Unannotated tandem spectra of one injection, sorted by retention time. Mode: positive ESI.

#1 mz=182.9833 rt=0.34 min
- dominant, above 60% of base peak: 97.9690
- major, 25-60%: 56.9426
- minor, 5-25%: 55.9345, 57.9352, 72.9377, 95.9741, 98.9730, 99.9699, 113.9635, 116.9727, 126.9682, 127.9751, 137.9652, 141.9592
- trace, below 5%: 54.9470, 58.9429, 117.9793, 159.9695

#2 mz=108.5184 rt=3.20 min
- dominant, above 60% of base peak: 77.9987, 87.0045
- major, 25-60%: 57.9352, 81.9379, 82.9971
- minor, 5-25%: 55.9344, 68.9929, 72.9375, 74.9984, 78.9995, 86.0067, 88.0055, 90.9481, 96.0097, 97.0012, 97.0100, 98.0020, 106.0159

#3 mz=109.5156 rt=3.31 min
- dominant, above 60% of base peak: 77.9993, 87.0043
- major, 25-60%: 55.9349, 57.9350, 78.9991, 82.9967, 88.0047, 97.0098
- minor, 5-25%: 53.9393, 59.9304, 68.9931, 72.9379, 79.9971, 81.9376, 83.9972, 84.9453, 86.0066, 89.0024, 93.0031, 96.0094, 98.0022, 99.9471

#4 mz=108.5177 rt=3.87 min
- dominant, above 60% of base peak: 87.0041, 88.0048
- major, 25-60%: 55.9346, 57.9352, 72.9376, 77.9990, 78.9992, 97.0101
- minor, 5-25%: 68.9939, 81.9370, 82.9970, 83.9976, 89.0030, 93.0040, 96.0099, 98.0020, 98.9617, 99.9486
- trace, below 5%: 59.9322, 86.0072

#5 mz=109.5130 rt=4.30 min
- dominant, above 60% of base peak: 77.9991, 87.0041, 88.0049
- major, 25-60%: 55.9346, 57.9349, 59.9302, 78.9990, 81.9373, 82.9967, 97.0102
- minor, 5-25%: 68.9938, 72.9371, 79.9971, 80.9406, 83.9966, 86.0058, 89.0024, 93.0030, 93.9994, 96.0096, 98.0064, 99.9484

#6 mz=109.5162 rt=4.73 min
- dominant, above 60% of base peak: 57.9348, 77.9986, 78.9995, 87.0045, 88.0048
- major, 25-60%: 59.9303, 72.9370, 82.9964, 97.0099
- minor, 5-25%: 55.9347, 68.9936, 69.9942, 79.9969, 81.9374, 83.9970, 84.9967, 86.0064, 89.0026, 90.9474, 93.0028, 93.9983, 96.0083, 97.9533, 98.0012, 98.9605, 99.9483, 106.0139, 107.0133

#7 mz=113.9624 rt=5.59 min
- dominant, above 60% of base peak: 57.9347, 78.9993, 88.0043
- major, 25-60%: 59.9299, 72.9371, 83.9968, 89.0024, 97.0099
- minor, 5-25%: 55.9345, 67.9353, 70.9906, 74.9372, 79.9964, 80.9964, 84.9950, 98.0029, 98.9619, 98.9992, 100.9563, 106.0163
- trace, below 5%: 42.0345, 71.9302, 76.9326, 89.9988, 93.0023

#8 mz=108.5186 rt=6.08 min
- dominant, above 60% of base peak: 57.9349, 87.0042, 88.0043
- major, 25-60%: 55.9344, 77.9989, 78.9989, 97.0097, 98.0012
- minor, 5-25%: 59.9306, 68.9939, 72.9370, 74.9982, 81.9370, 82.9967, 83.9972, 86.0063, 89.0018, 93.0019, 96.0095, 99.9486
- trace, below 5%: 54.9374, 70.9414, 101.9495, 106.0138

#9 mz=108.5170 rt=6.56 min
- dominant, above 60% of base peak: 57.9347, 78.9988, 87.0040, 88.0043
- major, 25-60%: 77.9988, 97.0096, 98.0001
- minor, 5-25%: 55.9344, 59.9298, 68.9934, 72.9370, 74.9972, 81.9370, 82.9969, 83.9963, 84.9458, 89.0018, 93.0013, 96.0092, 98.9613, 99.9483, 106.0154
- trace, below 5%: 42.0340, 65.9922, 77.0011, 105.0158

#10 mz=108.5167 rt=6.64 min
- dominant, above 60% of base peak: 57.9347, 78.9990, 87.0042, 88.0041
- major, 25-60%: 77.9986, 83.9967, 97.0094, 98.0005
- minor, 5-25%: 55.9346, 59.9300, 68.9930, 70.9900, 72.9366, 77.0017, 79.9964, 81.9370, 82.9972, 84.9459, 84.9931, 86.0064, 89.0025, 93.0015, 96.0090, 98.9602, 98.9986, 99.9468, 101.9494, 106.0155

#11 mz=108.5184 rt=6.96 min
- dominant, above 60% of base peak: 78.9990, 88.0042
- major, 25-60%: 57.9348, 77.9990, 87.0040, 97.0097
- minor, 5-25%: 55.9345, 72.9370, 79.9968, 81.9375, 82.9969, 83.9968, 84.9463, 89.0018, 93.0020, 96.0095, 97.9999, 98.9608, 106.0147
- trace, below 5%: 68.9938

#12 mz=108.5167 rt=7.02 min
- dominant, above 60% of base peak: 57.9348, 88.0041
- major, 25-60%: 78.9989, 87.0041, 97.0095, 98.0000
- minor, 5-25%: 55.9345, 59.9299, 68.9938, 72.9370, 77.9982, 79.9949, 81.9370, 82.9968, 83.9968, 89.0020, 93.0023, 96.0087, 98.9609, 106.0141
- trace, below 5%: 74.9969

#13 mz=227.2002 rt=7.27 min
- dominant, above 60% of base peak: 145.9295
- major, 25-60%: 55.9342, 56.9424, 163.9396
- minor, 5-25%: 71.9284, 72.9367, 89.9402, 96.9617, 97.9685, 98.9605, 99.9687, 100.9319, 101.9411, 114.9716, 116.9721, 117.9360, 117.9793, 118.9424, 126.9669, 127.9754, 128.9370, 128.9521, 129.9461, 129.9715, 141.9591, 143.9573, 144.9205, 186.9541

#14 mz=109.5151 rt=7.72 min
- dominant, above 60% of base peak: 78.9990, 88.0041
- major, 25-60%: 57.9346, 83.9968, 89.0018, 97.0093, 98.0012
- minor, 5-25%: 59.9301, 77.9989, 79.9966, 82.9967, 84.9944, 87.0040, 93.0019, 98.9610, 98.9978
- trace, below 5%: 55.9341, 69.9938, 106.0146

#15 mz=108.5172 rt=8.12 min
- dominant, above 60% of base peak: 57.9347, 88.0045
- major, 25-60%: 78.9989, 97.0095
- minor, 5-25%: 59.9302, 77.9992, 79.9973, 83.9972, 87.0042, 89.0027, 93.0018, 98.0000, 98.9603, 106.0153
- trace, below 5%: 55.9345, 69.9932, 74.9976, 81.9376, 98.9978

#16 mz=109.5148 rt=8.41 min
- dominant, above 60% of base peak: 57.9347, 88.0043
- major, 25-60%: 78.9988, 89.0019, 97.0093
- minor, 5-25%: 59.9300, 79.9961, 83.9966, 84.9945, 87.0045, 93.0021, 98.0014, 98.9606, 98.9979, 106.0146
- trace, below 5%: 55.9344, 69.9938, 77.9984

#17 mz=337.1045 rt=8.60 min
- dominant, above 60% of base peak: 337.1048
- minor, 5-25%: 335.1242

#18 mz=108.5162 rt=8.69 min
- dominant, above 60% of base peak: 57.9348, 88.0044
- major, 25-60%: 78.9989, 97.0094
- minor, 5-25%: 59.9302, 77.9988, 79.9967, 83.9967, 87.0044, 89.0016, 93.0021, 98.0002, 98.9612, 106.0145

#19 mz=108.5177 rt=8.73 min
- dominant, above 60% of base peak: 57.9348, 88.0042
- major, 25-60%: 78.9989, 97.0096
- minor, 5-25%: 59.9302, 79.9962, 83.9966, 87.0037, 89.0025, 93.0024, 98.0004, 98.9610, 106.0151
- trace, below 5%: 69.9941, 84.9948

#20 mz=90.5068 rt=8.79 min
- dominant, above 60% of base peak: 57.9348
- major, 25-60%: 59.9301
- minor, 5-25%: 55.9340, 61.9274, 72.9378, 74.9373, 74.9966, 78.9986, 88.0043, 89.0029
- trace, below 5%: 71.9406, 84.0022

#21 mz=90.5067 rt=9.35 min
- dominant, above 60% of base peak: 57.9346
- major, 25-60%: 59.9301, 88.0041
- minor, 5-25%: 70.9903, 74.9979, 77.9990, 78.9986, 79.9972, 84.9450
- trace, below 5%: 54.9375, 83.9367

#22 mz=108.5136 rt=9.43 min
- dominant, above 60% of base peak: 57.9347, 88.0040
- major, 25-60%: 78.9988, 97.0097, 98.0006
- minor, 5-25%: 59.9301, 79.9964, 83.9966, 89.0018, 93.0012, 98.9613, 106.0140
- trace, below 5%: 69.9940, 87.0038

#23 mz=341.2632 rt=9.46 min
- dominant, above 60% of base peak: 105.0336, 163.0753
- major, 25-60%: 341.2657
- minor, 5-25%: 77.0379, 106.0365, 164.0784, 339.1146
- trace, below 5%: 78.0396

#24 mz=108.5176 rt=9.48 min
- dominant, above 60% of base peak: 57.9347, 88.0041
- major, 25-60%: 78.9989, 97.0093
- minor, 5-25%: 59.9301, 83.9967, 87.0039, 89.0017, 93.0020, 97.9999, 98.9606, 106.0145
- trace, below 5%: 79.9964

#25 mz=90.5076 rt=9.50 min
- dominant, above 60% of base peak: 57.9347
- major, 25-60%: 59.9302
- minor, 5-25%: 55.9341, 65.9926, 71.9403, 74.9374, 78.9989, 83.9962, 88.0035
- trace, below 5%: 83.9383, 89.0012

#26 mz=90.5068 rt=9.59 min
- dominant, above 60% of base peak: 57.9345
- major, 25-60%: 59.9303
- minor, 5-25%: 54.9370, 61.9275, 65.9934, 71.9399, 78.9988, 79.9966, 88.0045, 89.0016

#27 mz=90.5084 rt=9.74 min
- dominant, above 60% of base peak: 57.9350
- major, 25-60%: 88.0042
- minor, 5-25%: 59.9300, 61.9282, 65.9928, 71.9405, 74.9975, 80.9404, 83.9978, 84.9444

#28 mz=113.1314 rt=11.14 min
- dominant, above 60% of base peak: 57.9348, 88.0045
- major, 25-60%: 59.9303, 78.9986, 89.0020, 97.0092
- minor, 5-25%: 60.0448, 79.9964, 83.9965, 84.9942, 93.0020, 98.0034, 98.9616, 98.9991, 106.0151
- trace, below 5%: 61.9277, 69.9930, 90.0025, 100.9567

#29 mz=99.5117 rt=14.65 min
- dominant, above 60% of base peak: 78.9990, 88.0040
- major, 25-60%: 57.9347, 59.9299, 74.9373, 89.0020, 97.0091
- minor, 5-25%: 76.9320, 79.9968, 80.9952, 83.9970, 84.9457, 84.9955, 90.0011, 93.9991, 97.9532, 98.0022
- trace, below 5%: 69.9931, 70.0128

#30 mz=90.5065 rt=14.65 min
- dominant, above 60% of base peak: 57.9346
- major, 25-60%: 59.9300, 88.0040
- minor, 5-25%: 61.9278, 78.9991, 89.0021
- trace, below 5%: 65.9922, 79.9967, 84.9458

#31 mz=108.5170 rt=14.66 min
- dominant, above 60% of base peak: 57.9347, 78.9989, 88.0042
- major, 25-60%: 97.0096, 98.0002
- minor, 5-25%: 59.9299, 79.9961, 83.9967, 89.0020, 93.0019, 98.9610, 106.0149
- trace, below 5%: 84.9456

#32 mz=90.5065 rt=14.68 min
- dominant, above 60% of base peak: 57.9346
- major, 25-60%: 59.9300
- minor, 5-25%: 55.9341, 61.9273, 78.9989, 79.9964, 84.9453, 88.0041, 89.0018

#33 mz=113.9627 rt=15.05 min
- dominant, above 60% of base peak: 72.9370, 88.0041
- major, 25-60%: 57.9345, 78.9990, 89.0020, 97.0096
- minor, 5-25%: 55.9341, 59.9299, 70.9414, 71.9292, 79.9967, 83.9965, 84.9942, 90.0004, 90.9474, 93.0017, 98.0024, 98.9607, 98.9972, 100.9433, 106.0147, 113.9633
- trace, below 5%: 67.9347, 73.9378, 77.9984, 87.0034

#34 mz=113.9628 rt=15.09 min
- dominant, above 60% of base peak: 72.9369, 88.0041
- major, 25-60%: 57.9347, 78.9988, 79.9963, 89.0017, 97.0096
- minor, 5-25%: 55.9343, 59.9300, 67.9345, 69.9930, 71.9291, 83.9959, 84.9942, 87.0051, 90.0012, 93.0018, 98.0016, 98.9979, 100.9430, 106.0147, 113.9627
- trace, below 5%: 73.9371, 74.9372, 90.9480, 93.9990

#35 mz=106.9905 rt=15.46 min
- dominant, above 60% of base peak: 77.9985, 87.0038
- major, 25-60%: 55.9341
- minor, 5-25%: 68.9933, 72.9370, 77.0005, 81.9372, 82.9965, 86.0064, 96.0094, 96.9987, 99.9473
- trace, below 5%: 53.9389, 79.9411, 81.9978

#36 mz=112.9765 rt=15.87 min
- dominant, above 60% of base peak: 87.0041
- major, 25-60%: 55.9342, 72.9369, 77.9983, 88.0042
- minor, 5-25%: 57.9344, 59.9301, 68.9933, 78.9994, 79.9959, 81.9371, 82.9967, 83.9967, 89.0005, 96.0092, 97.0098, 97.9991, 99.9485, 109.9428

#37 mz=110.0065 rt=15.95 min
- dominant, above 60% of base peak: 87.0040
- major, 25-60%: 55.9341, 77.9985
- minor, 5-25%: 57.9347, 59.9303, 68.9934, 72.9368, 78.9985, 81.9370, 82.9962, 88.0038, 89.0023, 96.0096, 97.0026, 99.9478
- trace, below 5%: 83.9983, 86.0054

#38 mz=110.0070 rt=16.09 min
- dominant, above 60% of base peak: 87.0038
- major, 25-60%: 77.9986
- minor, 5-25%: 55.9341, 57.9347, 59.9300, 68.9931, 72.9368, 78.9991, 81.9378, 82.9956, 88.0045, 89.0022, 96.0093, 97.0095, 99.9475
- trace, below 5%: 79.9959

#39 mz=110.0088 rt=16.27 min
- dominant, above 60% of base peak: 87.0038
- major, 25-60%: 72.9370, 77.9985, 82.9966
- minor, 5-25%: 55.9344, 57.9349, 68.9823, 68.9927, 78.9985, 79.9962, 81.9374, 83.9978, 84.9940, 88.0045, 89.0023, 96.0092, 97.0095, 98.0062, 99.9483
- trace, below 5%: 67.9339, 70.9422, 86.0060, 90.9449, 95.0116

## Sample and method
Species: Mus musculus
Instrument: impact II
This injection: material: white adipose tissue; method: reversed-phase C18, positive mode, Impact II QTOF
Dataset: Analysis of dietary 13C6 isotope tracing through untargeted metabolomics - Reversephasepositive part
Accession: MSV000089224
